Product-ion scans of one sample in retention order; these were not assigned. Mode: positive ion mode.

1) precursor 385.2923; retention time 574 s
385.2959 [100]
383.3576 [3]
383.1935 [3]
374.7938 [3]
371.3119 [5]
341.2629 [3]
325.1809 [3]
322.2633 [3]
273.2600 [5]
262.1803 [4]
257.9776 [4]
215.1326 [5]
180.8940 [3]
168.9793 [3]
166.0546 [3]
154.9390 [3]
151.0080 [5]
136.0723 [3]
132.0199 [5]
122.0588 [3]
119.0888 [3]
112.0740 [4]

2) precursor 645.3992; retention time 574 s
645.3976 [98]
643.8901 [7]
643.3813 [9]
642.3233 [11]
611.4174 [7]
606.3531 [8]
486.7451 [7]
471.2581 [10]
470.3686 [52]
469.3688 [100]
432.7235 [7]
339.2870 [8]
323.6591 [7]
235.9530 [7]
215.1668 [8]
208.1702 [7]
202.1215 [9]
199.0243 [18]
184.0728 [54]
182.0808 [7]
162.9465 [8]
146.9819 [7]

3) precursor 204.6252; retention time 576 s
202.1179 [7]
202.0850 [6]
193.1155 [100]
184.1053 [3]
167.0192 [8]
149.1309 [6]
149.0140 [22]
145.0465 [5]
133.0061 [5]
131.0030 [35]
127.9767 [7]
121.1069 [10]
111.0789 [6]
98.9747 [5]
97.0984 [4]
95.0841 [6]
85.0304 [23]
84.0880 [5]

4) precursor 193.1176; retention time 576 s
188.9609 [62]
180.9097 [81]
176.0869 [53]
154.0975 [50]
139.1537 [100]
135.0466 [78]
133.0613 [69]
113.9618 [66]
89.0607 [69]

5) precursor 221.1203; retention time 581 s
221.1196 [100]
205.1966 [4]
192.0406 [5]
184.1019 [10]
176.0784 [5]
175.0919 [16]
173.0177 [5]
149.0115 [24]
148.1154 [5]
145.0963 [6]
144.0920 [6]
135.1234 [5]
132.9944 [4]
131.0825 [4]
131.0045 [23]
130.9830 [6]
116.0321 [7]
111.0796 [4]
107.0572 [6]
100.9932 [5]
91.0560 [5]
79.0534 [11]

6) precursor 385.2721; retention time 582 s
385.2711 [100]
376.7447 [12]
370.2770 [17]
369.2899 [11]
365.3238 [14]
324.3325 [11]
297.7972 [10]
284.2524 [23]
253.1952 [11]
235.1002 [10]
221.1177 [20]
213.1638 [11]
157.0995 [19]
156.9810 [10]
153.0593 [11]
134.0468 [10]
121.1000 [10]
117.0697 [18]
95.0515 [15]
87.0291 [11]
86.0946 [10]
81.0705 [24]

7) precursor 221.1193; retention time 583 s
221.1206 [100]
219.0680 [6]
209.0472 [6]
205.0152 [5]
190.0566 [10]
188.1251 [6]
184.1004 [19]
178.1217 [11]
177.1266 [6]
175.0978 [8]
170.1092 [8]
164.0807 [6]
149.0110 [19]
148.1184 [6]
145.9912 [6]
142.0753 [9]
139.0008 [8]
121.8992 [6]
116.9894 [7]
115.0564 [9]
105.0691 [11]
84.9773 [7]

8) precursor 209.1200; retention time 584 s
209.1200 [100]
189.1241 [10]
181.1079 [25]
181.0908 [12]
174.1328 [10]
173.1161 [16]
172.1029 [23]
167.0212 [12]
153.9946 [8]
153.0194 [9]
149.0560 [9]
149.0131 [42]
144.0682 [14]
133.0994 [16]
131.0008 [66]
129.0690 [9]
119.0844 [9]
112.9937 [11]
105.0690 [11]
105.0318 [13]
81.0692 [15]
79.0534 [14]

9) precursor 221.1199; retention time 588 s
221.1216 [100]
210.9328 [7]
205.1970 [23]
184.1278 [11]
172.9665 [14]
158.9584 [14]
155.9841 [9]
153.1399 [13]
143.0371 [5]
133.1036 [15]
131.0866 [33]
131.0011 [25]
112.9935 [12]
96.0886 [13]

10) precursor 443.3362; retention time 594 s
443.3360 [100]
441.3765 [1]
441.2896 [1]
441.1970 [1]
423.3281 [1]
384.3300 [1]
383.3198 [2]
316.2277 [1]
315.2314 [3]
203.1750 [1]
177.1634 [1]
149.0978 [1]
125.0024 [1]
109.1028 [1]
85.0289 [2]

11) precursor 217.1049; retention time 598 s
217.1064 [100]
206.1203 [24]
199.9739 [5]
197.1203 [12]
195.0194 [3]
194.9567 [4]
192.0975 [5]
168.1199 [8]
167.0203 [8]
159.0672 [10]
157.0244 [6]
155.1004 [9]
152.9885 [9]
149.0195 [8]
134.0625 [6]
132.9815 [6]
131.0031 [13]
125.9506 [6]
95.0853 [8]

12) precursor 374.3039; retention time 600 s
374.3051 [100]
372.3141 [15]
372.2618 [12]
370.2123 [4]
330.2121 [3]
313.2488 [3]
297.2579 [3]
294.1935 [3]
289.0726 [4]
278.2123 [4]
241.9819 [4]
228.9448 [3]
224.1542 [3]
222.1279 [4]
184.0704 [8]
166.0865 [3]
163.0394 [3]
159.1173 [3]
157.1077 [3]
149.0121 [3]
131.0758 [3]
100.0743 [4]

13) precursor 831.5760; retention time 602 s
829.5394 [1]
828.5561 [1]
828.5229 [1]
651.5374 [2]
633.9265 [1]
628.9641 [1]
626.9225 [2]
626.4230 [2]
430.2874 [2]
429.2896 [4]
428.2878 [27]
427.2824 [100]
424.7785 [1]
424.3380 [3]
424.2766 [4]
222.1273 [2]
186.0735 [1]
185.0780 [3]
184.0743 [67]
125.0010 [2]

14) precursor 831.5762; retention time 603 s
831.5648 [4]
829.6830 [1]
829.5509 [3]
829.4844 [2]
828.5316 [5]
814.5593 [3]
812.5104 [2]
811.4987 [1]
652.5413 [1]
651.5364 [2]
640.4175 [1]
439.2786 [1]
429.3017 [1]
429.2797 [1]
428.2834 [13]
427.2813 [71]
427.2148 [2]
341.3015 [1]
185.0768 [3]
184.0733 [100]
166.0619 [2]
125.0005 [4]

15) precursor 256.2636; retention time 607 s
256.2632 [100]
240.1552 [2]
239.1454 [2]
237.0863 [3]
236.1502 [2]
231.8865 [3]
217.9406 [2]
210.1309 [2]
208.9367 [2]
199.0957 [3]
191.0033 [4]
190.0006 [2]
187.9133 [2]
169.0882 [2]
149.0097 [2]
134.0701 [3]
126.9680 [2]
110.8749 [2]
85.0991 [3]

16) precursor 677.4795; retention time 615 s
677.4808 [100]
675.3475 [1]
674.5278 [6]
674.4258 [1]
673.5120 [2]
539.4218 [1]
496.3881 [1]
495.3960 [1]
461.3224 [1]
371.2481 [1]
353.2651 [1]
349.2150 [9]
344.1983 [2]
283.1723 [1]
224.9917 [1]
185.0790 [3]
184.0739 [45]
177.1000 [1]
135.0859 [1]
125.0016 [2]
119.0863 [1]
89.0585 [1]

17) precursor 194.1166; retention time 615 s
194.1160 [100]
178.0024 [7]
176.1430 [11]
154.9667 [8]
152.9226 [8]
149.0002 [11]
135.0443 [27]
127.0061 [11]
116.9853 [11]
107.0644 [9]
91.0558 [9]

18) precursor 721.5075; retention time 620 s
721.5068 [100]
719.5533 [6]
719.4857 [2]
718.5701 [15]
718.4566 [5]
718.4014 [1]
717.5608 [3]
701.5294 [1]
700.1726 [1]
579.5296 [1]
578.5272 [3]
577.5229 [11]
500.8417 [1]
303.0886 [1]
244.1543 [1]
237.0564 [1]
185.0762 [2]
184.0742 [44]
177.1101 [1]
177.0889 [1]
124.9965 [1]
89.0609 [1]

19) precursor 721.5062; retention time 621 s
721.5067 [100]
719.5652 [9]
719.4619 [7]
718.5567 [16]
718.4531 [14]
717.5647 [5]
717.4481 [2]
659.3834 [2]
578.5225 [3]
577.5150 [10]
535.3884 [2]
379.2876 [2]
363.1674 [5]
361.1599 [2]
308.3004 [2]
256.2679 [2]
223.0316 [2]
186.0776 [2]
185.0779 [7]
184.0734 [91]
177.1173 [2]
149.1310 [2]

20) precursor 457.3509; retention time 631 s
457.3509 [100]
455.6921 [1]
455.3961 [1]
455.3453 [1]
454.3921 [1]
439.8516 [1]
414.8162 [1]
413.0425 [1]
398.3411 [1]
397.3356 [3]
379.3981 [1]
375.2447 [1]
349.9571 [1]
339.2391 [1]
284.2578 [1]
205.8447 [1]
192.9954 [1]
184.0695 [1]
144.1002 [1]
137.1341 [1]
95.0736 [1]
85.0285 [12]

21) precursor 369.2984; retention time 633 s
369.2994 [100]
367.1655 [7]
367.1326 [6]
360.2061 [5]
355.2669 [5]
319.7691 [4]
311.3063 [5]
268.2971 [6]
268.2802 [5]
265.2576 [6]
253.1478 [4]
243.0988 [5]
224.0697 [4]
188.2159 [6]
177.1261 [5]
165.0226 [5]
162.9990 [5]
131.0772 [4]
120.0098 [5]
110.9706 [6]
85.0292 [5]
83.0867 [5]

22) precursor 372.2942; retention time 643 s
372.2930 [100]
370.3036 [10]
370.2410 [6]
355.3358 [7]
355.2593 [5]
354.3863 [5]
351.4313 [8]
311.2945 [4]
311.2226 [4]
299.0673 [3]
283.2488 [14]
269.3001 [8]
268.2989 [45]
258.8647 [4]
256.0623 [4]
226.2521 [5]
139.0721 [4]
123.1182 [5]
120.0120 [6]
109.0996 [3]
85.0268 [5]
76.0211 [4]

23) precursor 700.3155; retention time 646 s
698.3540 [3]
677.2946 [1]
662.2982 [2]
661.2924 [4]
660.2916 [34]
659.2877 [100]
659.1768 [2]
659.1198 [1]
638.3057 [6]
637.3073 [13]
582.2429 [2]
581.2404 [6]
525.1804 [2]
393.0843 [1]
337.0236 [3]
184.0743 [20]
125.0001 [1]

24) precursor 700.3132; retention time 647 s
698.3588 [2]
662.3042 [1]
661.2930 [5]
660.2902 [36]
659.2881 [100]
639.3142 [1]
638.3109 [4]
637.3068 [12]
583.2504 [1]
582.2452 [4]
581.2422 [7]
525.1851 [2]
393.0839 [4]
337.0222 [3]
184.0733 [31]
147.1163 [1]
124.9978 [1]
86.0956 [1]

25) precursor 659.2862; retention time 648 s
659.2877 [100]
657.5055 [2]
657.4506 [14]
656.4265 [1]
655.3597 [1]
640.3127 [2]
639.3094 [3]
638.3195 [1]
589.2568 [1]
583.2506 [1]
582.2543 [1]
447.9744 [2]
395.3348 [1]
391.1685 [2]
300.2834 [1]
285.9258 [1]
233.0424 [1]
227.0425 [1]
185.1293 [1]
184.0723 [3]
95.0776 [1]
79.0552 [1]

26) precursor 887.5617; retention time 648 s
887.5662 [4]
885.5542 [6]
884.5468 [5]
883.6192 [3]
867.5912 [4]
703.4793 [3]
630.5438 [4]
629.5450 [13]
629.4129 [4]
628.5381 [37]
627.5359 [100]
625.5212 [5]
624.5147 [3]
342.3184 [5]
341.3036 [20]
283.0185 [7]
269.2296 [8]
184.0734 [46]
165.1652 [3]
124.9989 [5]
121.1039 [5]
95.0848 [5]

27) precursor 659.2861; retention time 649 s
659.2863 [84]
657.4525 [100]
657.3006 [6]
656.9016 [5]
639.3256 [6]
537.3562 [5]
502.7791 [5]
412.3074 [5]
411.0210 [5]
326.6903 [5]
320.1759 [5]
300.2903 [5]
283.2843 [5]
282.2753 [6]
270.2847 [6]
255.1617 [5]
219.0248 [6]
206.7785 [5]
184.0733 [15]
183.2111 [5]
115.1143 [5]
90.0542 [5]

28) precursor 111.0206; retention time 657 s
109.0183 [16]
101.0667 [8]
100.0127 [46]
99.9921 [19]
97.1280 [7]
97.1015 [6]
97.0105 [100]
96.9826 [14]
89.0030 [30]
88.0042 [34]
85.9974 [16]
78.9994 [18]

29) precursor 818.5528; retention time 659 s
818.5538 [18]
816.6841 [2]
816.6349 [4]
816.5812 [10]
815.6955 [5]
815.5500 [6]
814.6989 [3]
814.6107 [2]
814.5615 [2]
801.5835 [2]
800.5798 [2]
799.5628 [2]
798.5408 [2]
796.7088 [2]
782.5660 [1]
635.4535 [1]
264.2706 [1]
186.0808 [2]
185.0774 [8]
184.0732 [100]
133.1007 [1]
125.0003 [5]

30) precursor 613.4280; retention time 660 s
613.4274 [100]
611.4726 [2]
611.3461 [2]
610.4830 [3]
610.3825 [2]
610.3545 [2]
594.4588 [1]
449.7858 [2]
339.2844 [2]
331.1673 [2]
327.1737 [2]
315.9597 [2]
313.2690 [3]
310.2875 [3]
309.2711 [2]
284.2954 [3]
281.2140 [1]
267.2620 [1]
241.1112 [2]
239.2347 [1]
237.1903 [1]
86.0960 [1]

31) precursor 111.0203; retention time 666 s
109.0188 [19]
106.0138 [13]
100.0138 [43]
99.1339 [15]
97.0096 [71]
88.0048 [100]
84.9928 [12]
84.0572 [13]
83.9952 [27]

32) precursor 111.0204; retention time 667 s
111.0208 [15]
106.0142 [31]
97.0088 [44]
91.9890 [15]
88.0052 [100]
78.9984 [32]

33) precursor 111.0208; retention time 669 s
111.0224 [15]
109.0200 [26]
101.0128 [22]
100.0149 [25]
98.0070 [25]
97.0104 [100]
88.0054 [54]
87.0034 [20]
78.9998 [41]

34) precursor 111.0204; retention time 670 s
111.0210 [44]
109.0186 [19]
109.0064 [22]
106.0159 [19]
101.0123 [71]
100.0130 [86]
98.0070 [27]
97.0103 [88]
89.0089 [18]
88.0059 [100]
78.9989 [85]

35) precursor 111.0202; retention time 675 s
106.0164 [19]
100.0120 [36]
99.9933 [16]
98.0080 [12]
97.0103 [85]
92.9494 [13]
88.0050 [100]
87.0072 [18]
79.0020 [32]

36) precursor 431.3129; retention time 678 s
431.3142 [100]
429.3641 [8]
429.3287 [7]
428.3668 [9]
426.1149 [8]
419.2933 [8]
417.2552 [13]
401.2411 [7]
377.2231 [9]
376.2141 [12]
361.2044 [6]
355.6773 [9]
339.2213 [9]
216.1383 [24]
189.0002 [7]
188.1070 [27]
184.0738 [9]
184.0276 [6]
174.1196 [6]
162.1264 [8]
125.1379 [8]
85.0297 [13]

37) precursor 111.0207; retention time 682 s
101.0099 [11]
98.0095 [27]
97.0113 [79]
89.0013 [25]
88.0038 [100]
83.9982 [11]
79.9948 [22]
78.9983 [73]

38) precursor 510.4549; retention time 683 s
510.4511 [100]
508.5786 [10]
508.5430 [12]
508.4496 [3]
507.3780 [3]
507.3422 [5]
493.3852 [2]
463.3552 [2]
463.2587 [2]
463.1855 [2]
451.3789 [3]
450.4601 [3]
436.7674 [3]
367.2901 [2]
349.3704 [2]
340.2672 [2]
271.2046 [2]
195.1238 [2]
184.0784 [2]
144.1074 [3]
125.1348 [2]
85.0279 [17]

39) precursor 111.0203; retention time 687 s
109.0203 [13]
106.0157 [37]
101.0058 [25]
100.0130 [52]
98.1274 [19]
97.9975 [16]
97.0094 [49]
88.0042 [100]
78.9977 [30]

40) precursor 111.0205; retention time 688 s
111.0214 [18]
109.0191 [23]
107.0119 [16]
106.0120 [11]
101.0099 [15]
100.0126 [100]
97.0099 [80]
89.0018 [20]
88.0001 [14]
83.0649 [11]
78.9989 [39]

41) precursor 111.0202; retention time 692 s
100.0132 [67]
97.0111 [18]
88.0054 [100]
78.9999 [24]

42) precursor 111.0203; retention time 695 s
109.0182 [62]
98.0070 [23]
97.0120 [49]
89.0037 [68]
88.0035 [100]
78.9994 [38]

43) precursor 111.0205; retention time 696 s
109.0215 [32]
106.0151 [20]
100.0117 [52]
97.0087 [75]
89.0038 [25]
88.0054 [100]
79.0003 [19]
76.0703 [10]

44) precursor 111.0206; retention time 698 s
109.0174 [16]
106.0141 [12]
97.0092 [65]
91.9893 [17]
89.9952 [9]
89.0018 [20]
88.0049 [100]
86.9384 [12]
83.9979 [8]
79.0204 [13]
78.9991 [18]

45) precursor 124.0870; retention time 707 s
124.0868 [83]
124.0393 [82]
123.0919 [11]
123.0538 [100]
123.0239 [4]

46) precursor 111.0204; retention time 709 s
111.0207 [59]
106.0165 [40]
100.0107 [56]
98.0003 [35]
97.0089 [100]
88.0049 [95]

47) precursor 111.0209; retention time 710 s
106.0164 [50]
101.0134 [37]
100.0194 [30]
98.0069 [59]
97.0102 [90]
96.0704 [16]
93.0018 [25]
91.0100 [24]
88.0950 [10]
88.0035 [100]

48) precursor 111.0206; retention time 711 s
109.0191 [20]
106.0152 [24]
100.1008 [19]
100.0123 [100]
99.9950 [17]
98.0043 [55]
97.0105 [45]
88.0045 [92]
84.0011 [39]
78.9990 [76]

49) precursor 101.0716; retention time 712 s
101.0713 [100]
80.0007 [8]

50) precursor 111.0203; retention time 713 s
109.0198 [63]
101.0145 [64]
100.0145 [100]
93.0027 [59]
88.0027 [59]

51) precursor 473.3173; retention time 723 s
473.3137 [100]
471.3331 [11]
470.4355 [12]
423.0280 [6]
418.2587 [18]
417.2563 [42]
417.1638 [7]
402.2147 [6]
388.2297 [8]
362.2079 [12]
361.1889 [60]
305.1302 [33]
250.0627 [10]
249.0687 [63]
242.1428 [6]
241.1357 [6]
229.1002 [6]
227.1263 [7]
213.1052 [6]
188.1082 [13]
133.0998 [5]
133.0831 [6]

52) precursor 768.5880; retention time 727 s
768.5856 [96]
766.5477 [19]
765.5327 [8]
764.5906 [6]
764.5319 [6]
749.5320 [6]
713.4668 [7]
710.5229 [14]
709.5144 [22]
629.5490 [5]
627.5222 [11]
625.5164 [9]
585.5159 [5]
578.5258 [5]
577.5134 [9]
563.5373 [7]
195.0005 [7]
186.0833 [7]
184.0733 [100]
164.0112 [5]
146.9822 [11]
120.9659 [5]

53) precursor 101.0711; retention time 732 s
101.0719 [100]
89.0005 [16]

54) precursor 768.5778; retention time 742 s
768.5815 [61]
766.5344 [12]
765.5332 [8]
760.5909 [5]
710.5295 [6]
709.5102 [31]
631.5588 [11]
630.5554 [7]
629.5463 [16]
628.5454 [20]
627.5365 [41]
625.5263 [6]
625.4946 [5]
623.4987 [5]
585.5274 [9]
578.5256 [6]
577.5235 [12]
563.5439 [8]
184.0735 [100]
146.9818 [16]
135.1197 [5]
86.0957 [5]

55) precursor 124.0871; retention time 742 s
124.0869 [100]
80.0502 [2]

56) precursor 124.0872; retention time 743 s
124.0874 [100]
121.0365 [3]

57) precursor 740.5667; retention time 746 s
740.5635 [100]
738.4962 [2]
737.5855 [4]
737.5131 [3]
737.4800 [2]
736.5743 [5]
702.6437 [2]
683.5146 [2]
682.4885 [2]
604.5658 [2]
603.5263 [5]
602.5244 [4]
601.5226 [7]
599.4886 [2]
597.5254 [3]
186.0773 [3]
185.0775 [4]
184.0734 [54]
166.0641 [2]
146.9836 [2]
124.9996 [2]
86.0970 [2]

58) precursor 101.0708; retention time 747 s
101.0705 [100]
97.5061 [9]

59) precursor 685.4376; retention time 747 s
685.4366 [100]
683.4790 [2]
682.4749 [3]
669.8969 [2]
669.5511 [2]
668.5400 [3]
666.4512 [2]
665.4630 [4]
664.4495 [3]
609.3956 [2]
507.4915 [2]
506.4944 [4]
497.2672 [3]
496.2825 [3]
495.2659 [2]
440.2094 [2]
333.6664 [2]
256.2344 [2]
250.2533 [8]
185.0750 [2]
184.0729 [41]
86.0999 [2]

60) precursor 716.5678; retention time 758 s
716.5674 [7]
714.5579 [4]
713.4927 [4]
699.5609 [23]
698.5524 [47]
575.4993 [4]
537.5057 [10]
536.5046 [23]
520.5074 [7]
519.4974 [11]
518.4957 [19]
507.4975 [5]
506.4914 [11]
283.2813 [4]
282.2788 [18]
272.2601 [4]
265.2725 [21]
264.2685 [93]
253.2677 [4]
252.2690 [31]
184.0732 [100]
124.9993 [4]

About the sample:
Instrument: maXis
Study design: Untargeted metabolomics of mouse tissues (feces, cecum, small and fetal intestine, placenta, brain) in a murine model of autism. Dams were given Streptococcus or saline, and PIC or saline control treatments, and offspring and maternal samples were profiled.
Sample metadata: run type: pooled QC
Dataset: CalTech murine model autism study
Tags: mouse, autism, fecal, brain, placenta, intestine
